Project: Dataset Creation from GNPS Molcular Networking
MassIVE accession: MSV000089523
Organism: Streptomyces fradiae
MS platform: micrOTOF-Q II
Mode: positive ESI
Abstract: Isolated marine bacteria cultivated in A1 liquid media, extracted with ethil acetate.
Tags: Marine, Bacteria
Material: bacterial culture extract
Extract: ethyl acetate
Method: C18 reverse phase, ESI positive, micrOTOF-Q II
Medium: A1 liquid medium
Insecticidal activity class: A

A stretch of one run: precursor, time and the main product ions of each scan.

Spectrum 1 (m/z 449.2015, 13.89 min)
447.2864|98;433.2855|43;433.1486|32;432.2840|45;431.2714|31;429.2823|41;411.3170|48;401.2542|37;398.3188|90;393.2911|36;385.2282|100;367.2310|62;337.2420|35;321.1372|28;320.1639|37;313.2436|38;312.1172|29;298.1688|34;296.1205|28;293.0855|39;278.1060|28;268.0948|45

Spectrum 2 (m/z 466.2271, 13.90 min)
447.3094|2;363.1617|4;345.1515|7;339.1309|23;338.1276|100;309.0970|2;296.1242|12;295.1222|54;294.1102|2;281.1017|2;277.1256|4;269.1045|2;268.0999|3;155.0676|3;130.0813|10

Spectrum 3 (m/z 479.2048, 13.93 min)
479.2051|100;448.1586|8;406.1496|5;393.1649|5;392.1586|16;391.1526|40;361.1204|9;351.1314|8;350.1279|40;333.1075|6;332.1143|10;324.1112|27;323.1104|9;322.1245|6;307.1188|6;306.1084|10;305.1030|8;296.1137|8;295.1140|17;294.1044|8;269.1019|8;268.0995|7

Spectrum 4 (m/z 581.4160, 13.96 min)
581.4081|100;579.2288|10;565.3990|9;564.4011|15;563.3962|50;546.3918|12;545.3912|36;528.3772|14;527.3758|22;510.3693|12;509.3740|21;450.1866|8;352.1374|10;350.1315|9;348.1097|8;335.2365|8;322.1190|6;317.2185|8;293.2142|8;273.1875|7;271.2066|9;102.0887|16

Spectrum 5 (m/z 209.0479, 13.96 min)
190.0242|7;181.1236|17;169.0766|25;166.0569|20;153.0989|19;140.1034|17;139.0749|19;136.0224|21;133.0903|17;130.0432|13;121.0700|16;115.9597|6;115.0499|100;113.0340|8;107.1427|9;107.0846|18;103.0459|20;99.0267|22;98.0517|65;97.0688|13;95.0544|23;94.0659|10

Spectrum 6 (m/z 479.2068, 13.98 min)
479.2074|100;448.1671|9;406.1513|6;392.1577|22;391.1540|44;361.1203|8;351.1313|14;350.1279|48;333.1130|9;332.1168|14;325.1149|7;324.1124|35;323.1071|17;322.1245|9;307.1148|8;306.1141|16;305.1073|7;296.1120|11;295.1143|27;294.1052|9;269.1055|11;268.1009|8

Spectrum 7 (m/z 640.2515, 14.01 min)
623.4106|8;605.3925|10;571.3834|9;495.1695|8;494.1683|33;493.1652|100;480.2117|12;479.2029|25;468.2074|17;467.2061|42;466.1739|7;465.1745|24;446.1518|9;351.1420|12;350.1277|36;339.1360|11;338.1269|48;312.1344|8;296.1251|7;295.1242|24;144.0487|7;130.0806|7

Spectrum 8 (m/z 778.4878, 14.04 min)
778.4834|100;665.3881|1;552.3142|1;440.2333|1;439.2334|3;421.2204|2;418.2508|1;417.2444|2;389.2701|1;374.2375|2;371.2406|2;361.2517|1;304.1647|2;293.1654|1;292.1642|3;276.1681|2;275.1371|1;270.1823|2;258.1576|1;136.0761|2;129.0986|9;120.0784|4

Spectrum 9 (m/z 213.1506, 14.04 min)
211.0816|18;140.0634|21;137.0854|30;135.1202|30;133.1120|25;132.0435|21;121.0968|68;119.0806|21;116.0587|23;115.0524|100;114.0855|23;112.0772|19;109.1056|26;107.0879|46;105.0629|22;104.0588|23;103.0474|43;98.0548|39;95.0765|21;93.0652|47;91.0474|79;86.0914|20

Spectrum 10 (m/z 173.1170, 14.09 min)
127.9636|26;127.0490|63;126.0330|48;117.0951|46;113.0268|39;112.0191|28;110.1016|43;109.1053|100;105.0764|35;103.0426|31;102.0442|45;89.0323|12

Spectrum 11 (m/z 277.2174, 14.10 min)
275.1990|38;263.0596|37;259.2029|79;156.0572|36;148.0172|47;145.0755|45;144.0464|48;143.1194|42;139.0292|49;132.0771|48;119.0788|55;117.0583|37;109.1052|60;108.0651|41;107.0784|88;105.0674|84;104.0558|52;97.0611|42;95.0821|99;95.0355|72;93.0629|100;91.0500|51

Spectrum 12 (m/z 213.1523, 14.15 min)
154.0806|3;137.1570|3;127.0386|5;126.0356|100;122.1054|2;117.0792|2;116.0564|3;115.0561|12;114.0448|3;113.0993|2;113.0253|9;112.0207|10;107.0843|4;105.0698|4;99.0216|25;98.0592|3;97.0779|2;97.0082|16;91.0493|5;86.0888|3

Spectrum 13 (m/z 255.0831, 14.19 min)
228.0804|4;227.0828|23;209.0737|8;182.0835|5;181.0752|19;156.0672|4;155.0613|72;154.0658|100;153.0574|9;146.0595|18;145.0644|6;141.0560|6;140.0489|15;130.0607|12;129.0492|11;128.0515|60;127.0564|29;118.0548|5;117.0553|20;113.0422|8;103.0501|8;91.0532|4

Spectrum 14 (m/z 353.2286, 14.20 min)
353.2288|100;351.1716|4;337.1297|6;336.1738|4;335.2382|9;335.0691|6;319.2129|6;318.2001|6;317.2117|14;317.0459|5;311.0789|6;301.2187|4;299.1989|7;281.0973|4;279.1154|3;275.1951|5;275.0939|4;266.1206|4;132.0812|5;115.0648|4;107.0840|4;91.0511|5

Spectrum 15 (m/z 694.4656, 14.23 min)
676.4459|3;494.3642|3;493.3728|12;492.3838|35;491.3816|100;475.3625|2;474.3738|12;473.3717|36;457.3605|4;456.3678|13;455.3608|44;440.1588|2;393.2198|2;379.2406|4;375.2614|6;373.2844|7;337.3192|4;320.2917|3;138.0517|4;126.0535|9

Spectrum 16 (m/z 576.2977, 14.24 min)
576.2954|100;557.3771|2;539.3833|3;450.1571|2;413.3040|3;395.1506|4;394.1503|10;365.1398|3;363.1394|3;362.1252|13;352.1511|6;351.1477|29;350.1240|4;349.1178|3;348.1120|3;338.1290|2;333.1368|4;320.1251|3;319.1138|6;311.0984|4;310.0971|5;295.1149|4

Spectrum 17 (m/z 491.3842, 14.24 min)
475.1979|15;473.3898|25;471.3191|36;459.3181|13;456.3586|40;455.3626|100;388.1405|15;347.1172|17;335.0909|29;319.1096|26;318.1017|24;313.0606|20;301.0726|18;299.1164|14;298.1116|18;291.1120|13;274.2132|17;111.0405|18;107.0512|15;105.0741|26;102.0917|26;98.0885|19

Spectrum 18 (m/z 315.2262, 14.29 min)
313.1833|24;313.0664|21;298.1487|20;298.0420|20;280.1405|16;278.2134|29;277.2115|23;273.2183|100;270.1477|35;123.0830|26;119.0815|22;118.0731|35;115.0532|27;111.0751|18;110.0980|18;109.0932|50;107.0495|42;102.0933|20;97.0585|33;95.0799|35;93.0668|19;91.0487|25

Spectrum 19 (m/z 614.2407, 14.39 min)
614.2387|100;600.4070|5;599.4033|41;596.2234|3;581.3940|10;563.3820|4;404.1371|3;395.1548|3;394.1570|10;365.1503|3;363.1293|4;362.1288|16;361.1226|3;352.1515|7;351.1470|30;349.1160|4;348.1114|11;333.1300|3;320.1214|3;319.1204|9;310.0948|5;108.0436|6

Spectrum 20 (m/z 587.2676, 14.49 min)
587.2682|28;572.3624|2;547.3694|2;467.2107|2;465.1848|3;460.1837|7;459.1878|37;458.1841|100;440.1751|2;389.3240|2;369.2340|3;362.1054|3;351.1519|2;349.1297|3;337.1063|23;336.1123|54;309.0988|6;308.1110|3;295.1076|4;284.0935|3;130.0840|19;105.0678|12

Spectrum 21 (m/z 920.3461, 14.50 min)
552.2740|9;527.3552|9;516.3101|14;515.2086|8;514.3243|18;498.3024|9;474.4512|9;469.2125|55;468.2102|100;467.2117|48;402.2922|8;380.1631|8;373.1935|8;362.1299|8;353.2498|11;350.1334|8;340.1309|26;339.1301|36;338.1255|43;296.1232|8;295.1276|10;132.1032|8

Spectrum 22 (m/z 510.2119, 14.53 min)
437.1666|4;436.1617|18;404.1350|11;395.1517|5;394.1539|11;363.1360|7;362.1226|24;352.1549|5;351.1443|12;350.1278|6;349.1165|24;348.1122|100;339.1317|5;338.1268|20;320.1203|11;319.1230|12;313.1165|5;312.1103|28;306.1117|5;295.1246|7;269.1043|12;268.1012|8

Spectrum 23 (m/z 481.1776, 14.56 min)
481.1848|33;422.1482|15;380.1373|10;350.1218|5;349.1190|23;348.1136|100;339.1308|7;338.1285|37;337.1302|10;320.1201|9;313.1194|7;312.1121|26;311.1026|9;310.0950|4;306.1129|12;305.1074|6;296.1217|4;295.1210|14;283.1099|6;282.1029|8;269.1068|10;268.0972|13

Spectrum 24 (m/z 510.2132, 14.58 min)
436.1663|16;404.1353|9;395.1583|4;394.1532|16;363.1308|7;362.1258|25;352.1503|4;351.1474|14;350.1235|5;349.1159|29;348.1126|100;339.1268|4;338.1271|19;320.1194|8;319.1190|15;313.1151|5;312.1120|27;306.1138|4;295.1215|11;269.1059|12;268.1003|10;111.0536|6

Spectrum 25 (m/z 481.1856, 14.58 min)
481.1833|34;422.1517|11;380.1371|8;350.1204|6;349.1147|24;348.1128|100;339.1310|8;338.1274|31;337.1304|10;320.1170|8;313.1127|5;312.1120|28;311.1001|8;310.1010|5;307.1173|6;306.1136|9;305.1061|4;295.1194|12;283.1111|6;282.0992|9;269.1037|16;268.0987|11

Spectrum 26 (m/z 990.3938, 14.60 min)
512.2070|13;511.2144|76;510.2130|100;484.2010|7;483.1977|20;482.1850|45;481.1848|61;467.2045|11;465.1945|5;437.1664|5;436.1618|14;404.1368|6;394.1495|17;363.1236|4;362.1274|15;350.1208|7;349.1164|45;348.1117|70;339.1308|8;338.1284|20;313.1140|8;312.1098|36

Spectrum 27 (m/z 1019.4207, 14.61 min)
1019.4213|3;528.3436|5;512.2128|5;511.2167|51;510.2109|100;507.1924|5;494.3387|3;481.1822|4;467.1950|4;437.1702|3;436.1650|14;404.1316|5;395.1513|4;394.1559|12;363.1279|3;362.1325|17;349.1149|8;348.1107|42;339.1276|4;338.1288|16;313.1078|6;312.1142|14

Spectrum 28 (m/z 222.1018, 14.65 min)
165.1094|30;146.1163|41;134.1046|27;123.0885|43;122.1008|45;121.0852|41;120.0311|23;117.0527|100;115.0476|84;113.0336|29;111.0024|26;108.0595|15;107.0788|35;106.0466|21;104.0733|46;103.0550|50;101.0213|48;97.0294|43;94.0569|43;92.0586|32;91.0453|86

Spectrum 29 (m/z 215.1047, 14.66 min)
199.1182|8;182.0821|10;172.0838|8;133.0002|10;131.0560|9;130.0602|100;129.0627|9;128.0456|11;120.0395|8;119.0517|21;118.0385|14;117.0701|14;116.0586|11;115.0549|25;113.0317|9;109.1041|9;107.0434|26;105.0483|15;104.0403|15;103.0495|77;102.0452|18;95.0830|19

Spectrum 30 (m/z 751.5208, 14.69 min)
751.5191|100;749.4931|13;592.3998|25;591.4037|56;573.3961|14;555.3782|13;551.4009|13;509.3906|22;468.2036|12;467.2032|21;431.2947|10;395.2325|13;394.1540|10;391.2623|17;379.2493|16;362.1159|13;349.1187|11;338.1288|12;337.2504|11;312.1121|13;295.1307|9;102.0926|16

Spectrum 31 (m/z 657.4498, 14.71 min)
657.4456|100;655.4365|2;655.2617|3;641.4217|3;641.2456|2;638.2551|1;477.1459|1;468.1975|2;467.2085|3;457.4109|1;394.1310|2;380.1410|1;364.1450|2;362.1172|3;350.1388|2;348.1008|2;340.1451|1;339.1344|2;338.1258|2;326.1928|1;324.1133|2;102.0864|2

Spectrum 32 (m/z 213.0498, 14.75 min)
211.0850|11;194.0711|12;192.0610|12;157.0286|10;153.0682|12;142.0507|14;141.0603|16;139.0575|14;138.1209|13;137.0803|14;130.0441|22;125.0671|12;120.0458|12;118.0326|14;117.0503|20;116.0507|12;115.0540|100;107.0488|9;104.0528|10;103.0493|16;102.0382|44;99.0195|25

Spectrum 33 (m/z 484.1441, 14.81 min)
484.1487|100;452.1275|4;441.1537|8;440.1574|19;382.1089|8;353.1098|4;352.1082|5;339.1333|7;338.1296|15;325.1087|5;324.1114|20;312.1170|6;311.0979|6;310.0969|6;309.1049|6;295.1141|14;293.1133|6;282.1018|13;281.1049|20;280.0951|4;269.1083|8;268.0923|5

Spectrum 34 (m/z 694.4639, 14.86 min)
694.4631|3;677.4498|3;676.4349|2;635.3370|2;493.3854|7;492.3868|33;491.3821|100;489.3692|2;475.3797|3;474.3737|12;473.3721|28;471.3519|2;467.2058|3;456.3552|2;455.3550|8;394.3107|3;355.3251|2;337.3178|3;138.0502|3;126.0548|5;120.0798|3

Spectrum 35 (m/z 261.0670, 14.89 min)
259.1440|34;246.1495|27;216.1494|46;203.9924|8;159.0618|51;149.0457|45;136.1148|60;135.1058|63;132.0878|78;131.0647|48;130.0611|61;119.0841|25;117.0609|45;115.0482|73;109.0937|59;108.0266|30;106.0912|70;105.0572|100;104.0558|81;97.0089|55;91.0453|44;90.0497|50

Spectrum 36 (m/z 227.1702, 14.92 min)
167.0696|23;137.1158|24;135.1207|19;129.0690|17;119.0802|16;118.0720|24;115.0510|38;113.0848|46;109.0631|51;107.0760|39;106.0634|16;105.0676|41;103.0526|23;102.0526|24;100.0691|24;99.0367|19;98.0580|24;97.0699|30;96.0856|45;95.0816|100;93.0660|13;91.0487|46

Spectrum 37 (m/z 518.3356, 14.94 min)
516.2238|11;465.3637|7;353.1206|8;321.2392|8;303.1700|99;298.2119|20;297.2150|100;295.1215|12;288.0814|15;285.1751|11;270.0721|9;204.0966|11;144.0646|10;138.0530|51;126.0537|73;120.0751|9;107.0706|7;102.0824|10;100.0349|11;98.0602|10;96.0412|23;95.0817|14

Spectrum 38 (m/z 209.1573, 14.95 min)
165.0541|13;145.0844|9;144.0733|9;142.0691|11;134.0610|9;124.0238|9;122.0811|11;121.0539|12;119.0612|19;117.0620|10;116.0534|10;115.0537|100;113.0488|11;109.1105|13;107.0906|14;105.0726|21;104.0427|9;103.0550|13;98.0592|10;92.0258|12;91.0556|9;89.0329|18

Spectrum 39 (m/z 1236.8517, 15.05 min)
833.5853|4;832.5835|19;831.5801|60;830.5768|100;815.5587|4;814.5527|13;813.5505|23;426.3130|3;425.3094|17;424.3061|54;408.2830|3;407.2793|9;391.2739|3;390.2713|19;389.2691|60;372.2605|6;371.2580|22;354.2497|13;353.2485|45;336.2395|2;335.2361|8

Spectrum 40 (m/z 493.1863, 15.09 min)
493.1857|100;458.3568|2;441.3501|5;440.3510|9;353.2453|1;349.1115|1;348.1045|13;347.1036|45;346.0963|8;335.2339|2;326.0991|2;325.0945|4;324.0882|21;320.1169|1;319.1068|8;318.1014|19;310.0975|2;309.0913|2;293.1015|5;292.0992|25;124.0760|1;107.0817|1

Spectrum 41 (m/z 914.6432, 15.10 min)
551.3914|14;513.1859|9;512.2053|14;511.3555|29;511.2100|26;510.3641|74;510.2165|12;509.3634|100;508.3632|60;494.3826|15;494.1821|16;493.1859|20;474.3436|9;472.3294|9;456.3430|17;455.3273|51;454.3303|39;440.3437|10;338.2450|9;337.2546|13;118.0883|9;100.0763|9

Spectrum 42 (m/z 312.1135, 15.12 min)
312.1126|68;283.0921|2;271.1111|2;270.1100|23;269.1069|100;268.0982|32;267.0924|8;266.0831|3

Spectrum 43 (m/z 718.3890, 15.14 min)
716.4463|2;314.1173|3;313.1149|24;312.1131|100;270.1091|7;269.1073|31

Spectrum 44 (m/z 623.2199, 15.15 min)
607.4045|2;314.1172|2;313.1154|24;312.1125|100;283.0872|2;270.1094|12;269.1065|60;268.1024|2

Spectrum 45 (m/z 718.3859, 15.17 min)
314.1185|2;313.1152|24;312.1125|100;270.1098|7;269.1060|32

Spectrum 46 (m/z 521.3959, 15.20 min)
519.2092|63;505.3748|17;503.3889|13;503.1902|12;487.3402|18;485.3555|28;432.1914|27;394.1533|12;389.2545|11;385.2702|13;368.3335|12;367.3267|21;347.1043|13;313.1309|21;312.1107|69;310.0861|14;309.0857|11;270.1059|24;269.1044|100;102.0886|21;96.0569|12;94.0600|16

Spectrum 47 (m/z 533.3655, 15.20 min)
533.3644|54;517.3726|7;513.3695|6;499.3857|14;498.3846|7;497.3653|21;495.3584|8;481.3745|12;477.3360|6;415.2990|6;320.1732|12;319.1631|47;312.1105|11;305.1544|8;304.1669|14;303.1656|92;298.2202|17;297.2159|100;105.0580|6;102.0891|12;100.0348|9;91.0519|13

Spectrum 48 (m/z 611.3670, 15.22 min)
611.3648|100;609.4139|4;596.3972|3;596.2555|3;595.4180|3;594.4058|22;593.4090|45;592.4220|5;591.4079|8;577.4094|3;574.3892|3;573.4029|4;559.3825|2;556.3801|3;503.3004|4;373.2362|2;365.1379|3;353.2473|3;340.1711|2;313.1135|3;312.1087|16;269.1077|7

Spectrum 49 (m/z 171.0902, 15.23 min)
144.0710|19;130.0652|10;117.0462|22;116.0523|42;115.0552|18;112.0174|19;104.0510|41;103.0504|100;98.0011|18;93.0471|20;92.0826|5

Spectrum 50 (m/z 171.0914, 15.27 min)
171.0906|64;168.1810|4;144.0666|4;132.0548|7;131.0617|24;130.1640|19;130.0610|30;128.0610|14;126.0361|30;118.1000|17;117.0626|12;116.9243|5;116.0875|11;115.0575|68;113.0577|14;105.0521|42;104.0479|96;103.0523|100;102.9463|4;102.0391|42;93.0733|19

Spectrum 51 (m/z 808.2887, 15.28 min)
500.1857|10;499.1664|12;498.1794|54;497.1752|84;467.2061|12;453.1472|12;406.1289|23;399.1581|21;398.1418|33;397.1400|45;396.1355|52;395.1525|42;365.1073|29;364.1049|51;354.1347|41;353.1250|46;338.1267|12;321.1070|15;313.1129|25;312.1116|100;311.1010|11;269.1075|35

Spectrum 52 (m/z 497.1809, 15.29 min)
455.1325|19;452.1633|16;412.1436|17;398.1453|26;397.1297|14;396.1361|67;365.1056|28;364.1074|100;356.2600|17;355.2607|65;353.1259|40;348.1207|9;335.0956|9;326.1283|14;321.0991|51;296.1249|13;295.1285|34;294.1093|15;293.1059|48;283.1952|10;283.1092|12;269.0985|10

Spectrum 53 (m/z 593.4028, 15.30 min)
593.3993|100;591.1980|22;579.2117|7;578.2076|12;577.3731|7;577.2093|29;575.4025|8;573.3873|11;531.3700|9;436.1783|9;394.1508|10;362.1234|9;361.1305|9;353.2397|11;351.2052|18;349.1318|7;348.1091|27;319.1255|7;312.1123|10;295.1273|7;284.1090|25;269.1060|11

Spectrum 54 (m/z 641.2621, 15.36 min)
641.2585|93;623.3911|10;607.4000|17;605.3909|13;589.3892|10;587.3762|14;569.3726|11;404.1332|24;394.1461|16;362.1266|33;352.1516|16;351.1481|40;319.1246|16;313.1086|12;312.1134|41;305.1414|16;304.1373|100;284.0978|11;270.1087|12;269.1031|27;262.1292|26;100.0722|33

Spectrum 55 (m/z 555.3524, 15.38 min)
555.3527|100;553.3514|10;553.1526|2;516.3693|2;467.2251|2;436.1537|3;406.1893|8;380.3214|2;351.1342|2;350.1263|4;349.1224|2;348.1139|2;339.1290|2;338.2552|2;338.1190|3;327.1900|2;316.1134|1;312.1103|2;309.1783|2;296.1119|2;295.1250|5;269.1008|2

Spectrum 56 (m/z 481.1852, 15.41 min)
479.3400|8;479.1967|12;422.1397|11;380.1356|14;366.1230|8;354.1196|8;349.1191|19;348.1118|85;338.1268|15;320.1172|9;318.1104|10;313.1082|21;312.1143|100;311.1074|15;295.1269|12;283.1034|19;270.1040|9;269.1077|88;268.1019|17;130.0795|12;111.0447|14;107.0873|8

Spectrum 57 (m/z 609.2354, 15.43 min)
609.2308|100;593.4188|8;575.4097|12;558.4150|6;557.4119|13;552.2330|7;551.2283|21;472.3392|7;453.1867|6;395.1622|4;394.1543|16;365.1513|4;362.1260|20;352.1504|13;351.1453|40;349.1145|5;348.1128|8;338.1247|6;333.1357|4;319.1206|14;310.0980|7;295.1228|5

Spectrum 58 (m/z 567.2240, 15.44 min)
440.1796|3;437.1668|10;436.1667|30;420.2133|4;404.1425|8;395.1662|3;394.1529|14;363.1307|8;362.1300|24;361.1176|3;352.1540|4;351.1436|15;350.1216|6;349.1137|26;348.1129|100;338.1283|5;320.1249|7;319.1216|20;311.1020|2;303.1735|4;295.1233|4;268.1016|3

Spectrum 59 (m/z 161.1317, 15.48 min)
133.0898|45;120.0811|38;119.0824|100;105.0667|40;103.1115|8;102.0877|32;93.0825|13;91.9068|6

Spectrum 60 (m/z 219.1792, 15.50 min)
161.1323|11;145.0982|9;142.0785|5;133.0991|18;131.0849|7;129.0704|19;128.0597|15;121.0971|7;120.0871|9;119.0829|51;117.0716|24;116.0550|13;115.0553|24;108.0938|5;107.0851|25;106.0701|5;105.0685|100;104.0592|7;103.0505|37;95.0827|11;92.0517|5;91.0480|38

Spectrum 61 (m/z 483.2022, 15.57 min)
483.2013|100;395.1540|8;394.1530|25;362.1261|4;352.1512|8;351.1486|30;349.1154|3;348.1111|9;339.1313|17;338.1277|78;319.1225|4;312.1101|13;311.1013|4;310.0973|15;306.1135|3;296.1244|15;295.1222|59;282.1013|6;270.1109|3;269.1062|15;268.0973|14;114.0516|3

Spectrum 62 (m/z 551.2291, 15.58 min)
551.2278|100;549.3673|2;533.3898|2;495.3909|4;467.2061|2;404.1372|6;394.1543|7;365.1374|2;363.1371|3;362.1272|13;352.1517|7;351.1475|30;349.1173|2;348.1123|8;338.1249|2;333.1274|3;320.1463|4;319.1442|14;313.2153|2;310.0980|5;268.0988|6;102.0888|4

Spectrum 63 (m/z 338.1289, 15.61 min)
336.2479|22;335.6983|19;321.1853|24;320.1321|52;319.2186|22;308.1459|18;304.2214|21;303.1327|23;296.1233|29;295.1219|100;293.0987|21;276.1681|21;274.1204|20;268.1020|36;265.1864|31;156.0692|20;144.0441|23;132.0469|20;109.0549|21;105.0712|42;103.0534|36;91.0461|26
